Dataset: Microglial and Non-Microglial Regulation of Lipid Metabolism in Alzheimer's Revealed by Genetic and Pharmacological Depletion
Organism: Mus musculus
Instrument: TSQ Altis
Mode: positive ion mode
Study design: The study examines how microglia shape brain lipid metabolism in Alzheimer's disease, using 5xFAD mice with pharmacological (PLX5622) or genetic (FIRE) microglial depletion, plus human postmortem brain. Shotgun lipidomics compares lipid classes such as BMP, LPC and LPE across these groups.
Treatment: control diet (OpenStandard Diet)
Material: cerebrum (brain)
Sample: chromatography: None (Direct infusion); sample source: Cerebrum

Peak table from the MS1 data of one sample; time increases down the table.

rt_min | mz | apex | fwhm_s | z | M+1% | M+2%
5.72 | 704.0 | 1.7e5 | 8 | - | - | -
5.72 | 990.0 | 1.6e5 | 4 | - | - | -
5.72 | 712.0 | 1.3e5 | 5 | - | - | -
5.73 | 985.3 | 1.7e5 | 12 | - | - | -
5.73 | 987.9 | 1.6e5 | 20 | - | - | -
5.73 | 609.1 | 1.5e5 | 7 | - | - | -
5.73 | 618.1 | 1.4e5 | 6 | - | - | -
5.73 | 951.1 | 1.4e5 | 7 | - | - | -
5.74 | 984.6 | 1.8e5 | 19 | - | - | -
5.74 | 895.4 | 1.5e5 | 7 | - | - | -
5.76 | 886.1 | 1.9e5 | 7 | - | - | -
5.76 | 664.2 | 1.7e5 | 17 | - | - | -
5.76 | 627.7 | 1.5e5 | 8 | - | - | -
5.77 | 921.0 | 1.8e5 | 38 | - | - | -
5.77 | 628.7 | 1.7e5 | 9 | - | - | -
5.78 | 713.2 | 1.8e5 | 18 | - | - | -
5.78 | 970.5 | 1.8e5 | 10 | - | - | -
5.78 | 726.9 | 1.6e5 | 6 | - | - | -
5.78 | 667.9 | 1.4e5 | 10 | - | - | -
5.80 | 986.2 | 1.8e5 | 18 | - | - | -
5.80 | 903.0 | 1.8e5 | 6 | - | - | -
5.80 | 947.4 | 1.8e5 | 13 | - | - | -
5.80 | 942.4 | 1.7e5 | 6 | - | - | -
5.81 | 979.7 | 1.8e5 | 13 | - | - | -
5.82 | 910.4 | 1.8e5 | 26 | - | - | -
5.82 | 872.0 | 1.8e5 | 10 | - | - | -
5.82 | 657.9 | 1.6e5 | 6 | - | - | -
5.84 | 881.0 | 1.6e5 | 17 | - | - | -
5.85 | 956.1 | 1.8e5 | 15 | 1 | 83 | -
5.86 | 640.1 | 1.9e5 | 24 | - | - | -
5.86 | 624.0 | 1.7e5 | 6 | - | - | -
5.86 | 998.4 | 1.6e5 | 9 | - | - | -
5.88 | 960.7 | 1.9e5 | 39 | 1 | 93 | -
5.89 | 825.0 | 1.9e5 | 14 | - | - | -
5.89 | 687.0 | 1.3e5 | 6 | - | - | -
5.91 | 940.1 | 1.8e5 | 10 | - | - | -
5.91 | 893.3 | 1.5e5 | 8 | - | - | -
5.91 | 938.1 | 1.4e5 | 6 | - | - | -
5.92 | 634.6 | 1.9e5 | 6 | - | - | -
5.92 | 946.6 | 1.9e5 | 26 | - | - | -
